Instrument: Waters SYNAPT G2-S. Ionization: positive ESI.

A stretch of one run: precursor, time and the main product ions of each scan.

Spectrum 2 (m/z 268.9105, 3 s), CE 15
# m/z, abundance [%]
264.8045, 18
259.2608, 21
236.2565, 17
230.8946, 17
223.2163, 44
218.0084, 17
216.9389, 24
215.7746, 31
210.8803, 100
210.8697, 55
202.2030, 19
200.8828, 17
195.9925, 32
193.8716, 20
178.1141, 31
166.8687, 24
160.9287, 25
157.8246, 18
151.9245, 38
150.9153, 16
148.9234, 22
132.9038, 100

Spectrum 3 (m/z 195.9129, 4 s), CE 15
# m/z, abundance [%]
192.8717, 49
170.0571, 40
165.9187, 31
157.9738, 76
156.8899, 53
139.9660, 58
138.9702, 26
138.9612, 67
138.9509, 60
136.9324, 53
136.9284, 34
129.9039, 33
119.0474, 100
118.9248, 64
118.9217, 25
113.9617, 49

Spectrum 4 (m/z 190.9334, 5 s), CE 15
# m/z, abundance [%]
161.9340, 52
148.9207, 34
135.0420, 31
134.9424, 37
134.8923, 37
132.9043, 100
131.8959, 32
116.9323, 62
113.8473, 38

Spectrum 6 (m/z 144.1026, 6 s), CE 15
# m/z, abundance [%]
144.1036, 100
128.0712, 64

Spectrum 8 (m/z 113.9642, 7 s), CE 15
# m/z, abundance [%]
108.6192, 39
101.4421, 45
101.0149, 100

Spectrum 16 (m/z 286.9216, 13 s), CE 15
# m/z, abundance [%]
272.9246, 10
255.1012, 7
252.8676, 9
247.8813, 19
245.8969, 13
231.8738, 11
229.8955, 11
227.8826, 47
226.8544, 10
215.9030, 6
210.8836, 17
209.8781, 42
209.8736, 100
207.8768, 6
196.8899, 6
189.8695, 13
171.8604, 10
150.9147, 11
149.9065, 10
135.0791, 5
130.9104, 5
114.9622, 10

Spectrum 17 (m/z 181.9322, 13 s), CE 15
# m/z, abundance [%]
141.9576, 100

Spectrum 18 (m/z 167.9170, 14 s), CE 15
# m/z, abundance [%]
131.0063, 95
125.0689, 100

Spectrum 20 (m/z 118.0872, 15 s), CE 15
# m/z, abundance [%]
118.0887, 59
111.2882, 100
109.4643, 56
108.6835, 89
105.3983, 80
100.5067, 46

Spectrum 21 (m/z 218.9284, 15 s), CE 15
# m/z, abundance [%]
215.2581, 29
212.2689, 31
209.8014, 28
183.8972, 43
157.9128, 26
157.8936, 24
155.0884, 32
151.9109, 31
150.9650, 28
150.0364, 24
146.9653, 25
139.1297, 24
136.9253, 62
133.9139, 100
132.9049, 28
122.8583, 26
119.8835, 26
118.9188, 32
116.9861, 25

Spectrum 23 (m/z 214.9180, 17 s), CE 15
# m/z, abundance [%]
182.9380, 23
179.9471, 27
167.9196, 16
156.9738, 16
149.9093, 20
140.9206, 21
134.9454, 46
124.9153, 57
118.9209, 100

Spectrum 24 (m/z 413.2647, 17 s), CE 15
# m/z, abundance [%]
395.7944, 31
356.7743, 27
341.7797, 38
339.8317, 52
336.8027, 38
329.8460, 34
326.9380, 29
323.2780, 34
311.8319, 100
308.7945, 31
301.8329, 29
285.8545, 40
284.2932, 56
275.8101, 58
267.8466, 45
265.8084, 34
265.1497, 30
249.8360, 75
248.8298, 44
206.8727, 29
205.8674, 44
133.0818, 62

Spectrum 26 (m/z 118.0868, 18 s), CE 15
# m/z, abundance [%]
105.3728, 100

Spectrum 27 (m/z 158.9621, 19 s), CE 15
# m/z, abundance [%]
127.4358, 100
117.9329, 44
113.9673, 53
102.6092, 47

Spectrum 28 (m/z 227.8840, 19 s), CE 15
# m/z, abundance [%]
195.9036, 15
192.9318, 16
187.1538, 15
182.9215, 12
179.8704, 32
172.9199, 12
169.8719, 13
168.9281, 23
167.9183, 50
157.0652, 18
150.9066, 61
149.9070, 100
145.9513, 17
142.0769, 14
135.9131, 17
133.9148, 71
133.1186, 15
133.0549, 21
132.9089, 39
132.9042, 66
120.9547, 21
115.0515, 14

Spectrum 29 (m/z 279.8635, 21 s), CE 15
# m/z, abundance [%]
263.9016, 19
243.0698, 47
240.9347, 25
227.8826, 36
223.9168, 45
209.8718, 100
206.9241, 29
203.0493, 19
201.8547, 20
201.0494, 77
200.8875, 45
187.9260, 19
176.8833, 19
167.9217, 55
156.8981, 19
154.0773, 20
143.9039, 20
139.8573, 33
134.9441, 21
134.0982, 82
132.9064, 20
129.0727, 31

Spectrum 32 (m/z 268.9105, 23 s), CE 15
# m/z, abundance [%]
235.7302, 36
232.2417, 93
231.8952, 100
225.1336, 49
218.9478, 30
211.8880, 33
211.8826, 64
210.8836, 35
193.8702, 42
193.8535, 33
184.9229, 37
181.9533, 45
176.8236, 31
166.9363, 82
163.9175, 37
161.0647, 46
156.8918, 31
155.8644, 52
148.9235, 34
148.9115, 33
144.9195, 81
142.9775, 36

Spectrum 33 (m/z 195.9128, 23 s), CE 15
# m/z, abundance [%]
156.9594, 21
155.0906, 21
151.8962, 23
150.9144, 56
140.9608, 20
138.9659, 100
138.9611, 30
138.9518, 20
136.9316, 56
134.9061, 46
121.0911, 24
118.9216, 31
116.9320, 34
105.9568, 27

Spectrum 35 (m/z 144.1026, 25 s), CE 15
# m/z, abundance [%]
144.1005, 100

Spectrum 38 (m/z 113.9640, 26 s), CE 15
# m/z, abundance [%]
112.4247, 80
111.0235, 100
108.2150, 97
104.1075, 70

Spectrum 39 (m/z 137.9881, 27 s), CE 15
# m/z, abundance [%]
107.1596, 100
101.2934, 79

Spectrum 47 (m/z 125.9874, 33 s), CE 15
# m/z, abundance [%]
122.0710, 100

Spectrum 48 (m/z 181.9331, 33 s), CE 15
# m/z, abundance [%]
174.8792, 65
168.9305, 100
165.9906, 33
142.9503, 37
133.0734, 35
126.9752, 63
124.9419, 43
123.9910, 60
108.9620, 53

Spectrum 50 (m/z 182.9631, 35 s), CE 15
# m/z, abundance [%]
178.8991, 43
171.1449, 43
167.8642, 53
160.8651, 38
158.8066, 33
157.0343, 100
154.0960, 33
153.9831, 38
149.9670, 68
148.9466, 47
148.1192, 43
147.9933, 60
136.9625, 72
130.9328, 53
127.0904, 52
126.8630, 50
123.8815, 83
121.1485, 50
120.9455, 35
113.0954, 40
110.0298, 43
104.0393, 62

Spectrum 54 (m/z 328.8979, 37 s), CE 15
# m/z, abundance [%]
306.3723, 7
302.8676, 13
295.0033, 5
290.8987, 7
284.8631, 31
284.8557, 17
267.8669, 10
266.8604, 4
249.2351, 6
227.0751, 5
202.8916, 8
197.2367, 5
197.1678, 6
197.0223, 17
196.8666, 53
186.9123, 100
164.9320, 12
164.9227, 77
150.0219, 7
147.8136, 7
138.9666, 6
121.0455, 4

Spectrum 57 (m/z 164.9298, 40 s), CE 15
# m/z, abundance [%]
164.9265, 36
164.0327, 100

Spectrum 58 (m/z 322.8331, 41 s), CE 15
# m/z, abundance [%]
311.0801, 58
247.9545, 48
211.9819, 58
211.0712, 61
209.9738, 65
207.0144, 81
206.0438, 58
204.8845, 51
191.0389, 68
183.9995, 52
182.0815, 61
180.9038, 29
180.8989, 83
164.9328, 52
164.9265, 77
151.9495, 48
147.0691, 52
142.9477, 77
132.9876, 57
103.9846, 100

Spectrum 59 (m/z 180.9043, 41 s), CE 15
# m/z, abundance [%]
110.0593, 36
109.0782, 100

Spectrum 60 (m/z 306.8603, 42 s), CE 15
# m/z, abundance [%]
167.0879, 7
166.0845, 100
122.0957, 1
100.1131, 1

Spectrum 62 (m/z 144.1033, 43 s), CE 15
# m/z, abundance [%]
144.1026, 100
102.0553, 2

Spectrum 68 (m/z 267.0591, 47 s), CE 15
# m/z, abundance [%]
267.0594, 6
248.7256, 5
230.9729, 5
192.0901, 5
190.8492, 5
177.8853, 7
177.8134, 4
164.0833, 5
156.0797, 16
142.9333, 4
139.0510, 14
137.0676, 9
136.0627, 100
134.0623, 6
128.9184, 5
125.1302, 6
122.0707, 16
122.0247, 41
119.0353, 15
114.0568, 6
110.0720, 62
101.9214, 5

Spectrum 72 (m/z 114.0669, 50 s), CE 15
# m/z, abundance [%]
114.0643, 100

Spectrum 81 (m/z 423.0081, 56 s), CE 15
# m/z, abundance [%]
289.0323, 7
286.1210, 11
275.0102, 6
255.0179, 6
239.9774, 6
237.9884, 7
230.9807, 18
218.9873, 7
214.9792, 7
205.1219, 8
195.0222, 6
191.0095, 7
186.9928, 15
168.9847, 16
140.9847, 9
136.9335, 11
126.9706, 8
126.0210, 6
124.9912, 100
122.9740, 7
108.9600, 13
106.9793, 6

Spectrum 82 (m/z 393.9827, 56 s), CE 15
# m/z, abundance [%]
378.4114, 51
314.0918, 68
310.9375, 69
303.1801, 55
264.9857, 76
233.0752, 56
219.9683, 44
205.9673, 62
201.9575, 97
200.0737, 45
199.0425, 46
184.9929, 61
175.0843, 55
173.9593, 76
164.1058, 48
152.0430, 58
131.9511, 100
127.9557, 56
126.0216, 52
114.9485, 58
113.9404, 61
111.9597, 70

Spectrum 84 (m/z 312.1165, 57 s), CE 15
# m/z, abundance [%]
297.9494, 44
276.1439, 50
248.0188, 67
213.0480, 71
208.2614, 71
201.9576, 46
196.0323, 62
195.9649, 48
185.0407, 56
179.0921, 54
177.0185, 48
174.9746, 56
168.9920, 90
167.9660, 46
143.0729, 50
140.0037, 48
136.0742, 100
130.0861, 50
124.9919, 61
122.9540, 46
114.0542, 58
100.0777, 77

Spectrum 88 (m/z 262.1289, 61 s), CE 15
# m/z, abundance [%]
262.1292, 100
222.0448, 18
216.0341, 20
215.1427, 27
204.9991, 23
188.9733, 21
182.9752, 17
172.0954, 17
163.0329, 32
162.1132, 16
149.0613, 18
148.1139, 18
144.1020, 33
137.0789, 17
136.0770, 50
120.9561, 26
119.0508, 45
118.0647, 23
116.0492, 21
115.9696, 26
107.0431, 17
103.0399, 18

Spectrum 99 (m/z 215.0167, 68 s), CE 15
# m/z, abundance [%]
203.0953, 28
194.8465, 29
174.9894, 24
171.1476, 42
169.9076, 22
169.1368, 51
156.9805, 26
142.9290, 21
142.0797, 26
136.9737, 33
136.9302, 28
134.0722, 19
134.0608, 24
130.0486, 60
120.0522, 47
119.0523, 28
118.9211, 100
113.9636, 49
110.0228, 36
107.9771, 65
101.0397, 58

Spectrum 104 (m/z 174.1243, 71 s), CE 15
# m/z, abundance [%]
174.1256, 100
170.1216, 13
164.9864, 4
162.0625, 7
160.0546, 11
156.1144, 17
145.9840, 5
136.9309, 8
133.8886, 5
133.1484, 15
133.0151, 6
132.0466, 6
128.9607, 8
118.9202, 16
114.9624, 12

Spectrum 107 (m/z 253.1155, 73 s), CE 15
# m/z, abundance [%]
211.1071, 32
209.0822, 35
196.9634, 32
188.0612, 54
184.0120, 56
168.9881, 42
167.0185, 23
165.1005, 44
164.0603, 32
162.0772, 100
160.0641, 39
155.0584, 36
148.0618, 50
147.0838, 25
140.9451, 28
137.0635, 30
137.0451, 67
136.0627, 94
135.9004, 25
132.9063, 29
121.0488, 27
119.0376, 38

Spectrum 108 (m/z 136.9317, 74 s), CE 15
# m/z, abundance [%]
120.0433, 100
114.0452, 77

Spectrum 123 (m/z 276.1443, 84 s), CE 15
# m/z, abundance [%]
276.1461, 100
242.9506, 36
238.0211, 38
212.9301, 15
201.8844, 15
201.0499, 17
199.0632, 16
198.0551, 19
189.0355, 16
189.0253, 19
188.1208, 18
186.0173, 16
156.8873, 20
148.9283, 20
141.0140, 15
132.0667, 12
121.0734, 12
120.9219, 15
117.9578, 17
115.0406, 59
115.0042, 16
103.0399, 25

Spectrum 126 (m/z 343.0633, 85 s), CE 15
# m/z, abundance [%]
299.1119, 29
292.9120, 25
267.9246, 25
266.7925, 31
250.8132, 26
247.0399, 29
215.0673, 31
213.0044, 41
209.0191, 35
207.9471, 36
206.0949, 25
199.0245, 100
194.9350, 29
188.0369, 31
186.0492, 25
176.9709, 31
176.0168, 29
175.9555, 34
153.0646, 34
148.0402, 29
136.9335, 28
110.0713, 24

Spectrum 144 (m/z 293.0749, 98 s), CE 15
# m/z, abundance [%]
254.9797, 50
236.9691, 52
234.9431, 36
228.0313, 32
207.0034, 28
205.0036, 35
183.0465, 29
182.0278, 29
165.0683, 31
162.0724, 53
161.0733, 100
161.0682, 33
161.0344, 28
147.0412, 41
136.9229, 46
133.9180, 48
133.0405, 32
124.0399, 45
114.0909, 28
110.9764, 33
109.0737, 30
102.9534, 37

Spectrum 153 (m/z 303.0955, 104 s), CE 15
# m/z, abundance [%]
303.0978, 9
293.7935, 3
223.0180, 3
216.0632, 4
215.0908, 4
205.0044, 6
201.1246, 5
196.0843, 4
180.0921, 3
174.0467, 4
173.0441, 100
172.0984, 3
164.0027, 6
155.1184, 5
151.0482, 10
150.9145, 3
142.0503, 6
127.0872, 3
124.9890, 3
121.9914, 3
120.0839, 3
110.0698, 5

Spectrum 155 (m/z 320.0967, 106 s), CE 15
# m/z, abundance [%]
235.0885, 16
233.0461, 11
232.0421, 17
229.1002, 16
228.0967, 18
228.0912, 16
227.0853, 11
219.0208, 14
211.9897, 12
207.0007, 11
196.0988, 13
194.0389, 14
188.0550, 19
179.0522, 11
176.0691, 13
147.0621, 11
147.0577, 17
146.0616, 100
138.9723, 10
125.0714, 13
123.0656, 13
121.0302, 20

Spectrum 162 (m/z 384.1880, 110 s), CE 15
# m/z, abundance [%]
283.0389, 6
252.0734, 100
234.0655, 11
209.1149, 7
193.0540, 7
192.0513, 19
190.0583, 7
188.0571, 17
176.0702, 6
169.1344, 7
163.0867, 7
163.0790, 8
162.2100, 9
162.0779, 65
148.0630, 14
147.0483, 8
136.0606, 20
128.0707, 14
121.0539, 7
119.0352, 7
112.0534, 7
100.0767, 8

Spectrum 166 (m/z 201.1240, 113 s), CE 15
# m/z, abundance [%]
188.1086, 19
187.1221, 35
187.0853, 28
186.0166, 23
177.0710, 19
173.9871, 33
173.0715, 19
166.1234, 21
161.9926, 18
160.0776, 58
159.0739, 22
157.0735, 24
153.9817, 27
148.0519, 33
144.0723, 34
132.0436, 34
128.0535, 23
125.0080, 19
124.0045, 18
119.0213, 89
117.9317, 18
107.0491, 100

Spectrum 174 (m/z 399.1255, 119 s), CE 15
# m/z, abundance [%]
399.1243, 17
283.1276, 5
271.0752, 6
253.0738, 6
227.1244, 9
227.1167, 5
225.1106, 29
224.0954, 11
223.0945, 100
211.0775, 5
207.9902, 8
207.0706, 7
206.0879, 5
205.9848, 9
199.0220, 16
192.0693, 5
189.0573, 9
181.0124, 7
178.0001, 5
174.0359, 5
134.0606, 5
131.0522, 8

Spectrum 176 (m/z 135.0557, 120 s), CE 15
# m/z, abundance [%]
133.1186, 78
133.0226, 44
132.1208, 36
130.0807, 33
128.0705, 36
127.0862, 58
126.9310, 35
124.1234, 36
122.0370, 47
120.0413, 34
119.0354, 82
118.1311, 58
116.0493, 100
115.0865, 42
113.9079, 36
111.8658, 35
109.0547, 36
107.0225, 73
106.0299, 96
101.8608, 36
101.0857, 38
100.9761, 42

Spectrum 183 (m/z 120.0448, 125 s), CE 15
# m/z, abundance [%]
103.0577, 100

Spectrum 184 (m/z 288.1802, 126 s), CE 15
# m/z, abundance [%]
288.1805, 78
249.1245, 64
243.1141, 53
224.0429, 71
199.0886, 50
198.0593, 70
185.0703, 47
179.0446, 59
176.0283, 58
175.0929, 67
173.0571, 62
168.0852, 96
163.0723, 71
162.0539, 79
161.0619, 61
160.0723, 100
157.0975, 68
153.0542, 49
139.0332, 49
135.0775, 84
133.0763, 55
115.0527, 66

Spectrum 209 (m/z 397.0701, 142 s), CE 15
# m/z, abundance [%]
312.0794, 15
295.0270, 15
259.0601, 12
235.0661, 13
223.0947, 15
221.0763, 22
219.0995, 12
218.0116, 28
217.1251, 16
217.0574, 12
204.9196, 13
181.0105, 14
177.0532, 19
175.0281, 26
174.0232, 100
170.0620, 33
164.0179, 17
159.0925, 21
149.9971, 15
149.0995, 22
144.9949, 23
144.0143, 23

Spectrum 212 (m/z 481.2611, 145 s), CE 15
# m/z, abundance [%]
481.2611, 100

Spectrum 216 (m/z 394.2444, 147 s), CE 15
# m/z, abundance [%]
335.2056, 12
281.0693, 11
279.0932, 10
259.0809, 14
243.2971, 10
222.0834, 11
221.0798, 40
221.0713, 15
220.0948, 18
219.1339, 13
219.0643, 100
218.0116, 13
211.9632, 15
176.0397, 12
171.0328, 11
159.0848, 13
157.9684, 14
152.9860, 11
145.0190, 11
144.9990, 10
136.0850, 12
130.0623, 12

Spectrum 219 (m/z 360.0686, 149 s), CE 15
# m/z, abundance [%]
325.1509, 44
320.9087, 41
319.0594, 41
304.9437, 42
282.0142, 47
227.0748, 55
221.1593, 75
219.0951, 69
211.0555, 41
206.0874, 44
204.0288, 58
194.1976, 53
185.0715, 100
167.0620, 64
144.0454, 53
140.0523, 42
129.1144, 44
117.0701, 60
111.0086, 41
107.0877, 41
105.0690, 84
105.0042, 47

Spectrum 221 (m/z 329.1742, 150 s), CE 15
# m/z, abundance [%]
329.1712, 29
284.1765, 12
283.1711, 27
282.1688, 100
264.1540, 22
249.1278, 12
237.1629, 13
210.1029, 14
209.8719, 11
205.1191, 12
157.0653, 21
144.0940, 13
139.0667, 13
137.0598, 22
131.0842, 16
128.0717, 57
122.0609, 16
121.0999, 15
121.0525, 12
120.0805, 11
113.9418, 11
105.0354, 13

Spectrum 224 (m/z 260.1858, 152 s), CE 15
# m/z, abundance [%]
255.2688, 50
233.1067, 48
216.0801, 62
212.7735, 92
211.1858, 49
209.9773, 69
204.9784, 49
190.9887, 48
187.0780, 72
184.0996, 86
175.0083, 69
174.1194, 78
169.0623, 56
161.0452, 51
158.9962, 76
151.9255, 48
144.1021, 100
143.0747, 56
136.9298, 45
124.0847, 92
115.0553, 77
113.0432, 55

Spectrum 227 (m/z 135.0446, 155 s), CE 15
# m/z, abundance [%]
135.0850, 100

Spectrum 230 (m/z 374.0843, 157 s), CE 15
# m/z, abundance [%]
374.0849, 100
371.1343, 20
363.0256, 24
357.0760, 26
356.0755, 32
356.0697, 28
340.7831, 18
315.1249, 21
298.0405, 22
295.0951, 19
294.0728, 36
277.0657, 22
276.0634, 32
264.0648, 22
245.0299, 18
240.8053, 24
227.9857, 20
222.0853, 18
202.1204, 21
197.1159, 18
155.1209, 19
130.0659, 34

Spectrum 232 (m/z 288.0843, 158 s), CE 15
# m/z, abundance [%]
288.0859, 48
210.9363, 66
195.0845, 35
194.0662, 33
185.0952, 35
172.0620, 57
170.0607, 100
163.9888, 50
163.1097, 34
159.0339, 34
156.0783, 32
153.0690, 31
153.0219, 50
147.0129, 43
145.0606, 50
144.1020, 32
144.0784, 64
142.0787, 60
142.0679, 32
140.0482, 39
130.0669, 43
115.0567, 31

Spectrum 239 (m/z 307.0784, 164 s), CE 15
# m/z, abundance [%]
266.9173, 12
260.0915, 20
250.8996, 40
227.8803, 22
223.9768, 15
223.0581, 17
218.0157, 16
210.8732, 26
209.8728, 100
204.0982, 13
204.0250, 12
184.0788, 13
180.9952, 14
179.0598, 11
151.9390, 11
148.0060, 15
147.9998, 19
132.9966, 14
128.0621, 12
121.9823, 19
107.0875, 14
102.0892, 15

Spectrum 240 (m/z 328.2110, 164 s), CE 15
# m/z, abundance [%]
328.2118, 53
310.0267, 20
299.0445, 12
257.0988, 18
247.1334, 12
209.8730, 100
202.9744, 31
202.0507, 14
200.0706, 19
194.0023, 28
178.0755, 11
167.1069, 11
158.0777, 12
153.0695, 13
149.0951, 21
148.9898, 13
144.1036, 15
133.0277, 13
132.0876, 16
115.0556, 13
109.1041, 15
107.0882, 14

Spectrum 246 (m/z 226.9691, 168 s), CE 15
# m/z, abundance [%]
224.0615, 6
214.0762, 6
212.1057, 4
186.0812, 5
169.0716, 5
167.0726, 6
167.0667, 4
156.0785, 7
154.1586, 4
154.0668, 6
152.0118, 4
150.0540, 4
149.9065, 11
147.9828, 100
147.0138, 10
147.0101, 9
146.0839, 4
145.0626, 5
144.9964, 4
137.0566, 5
133.0100, 5
132.0037, 5
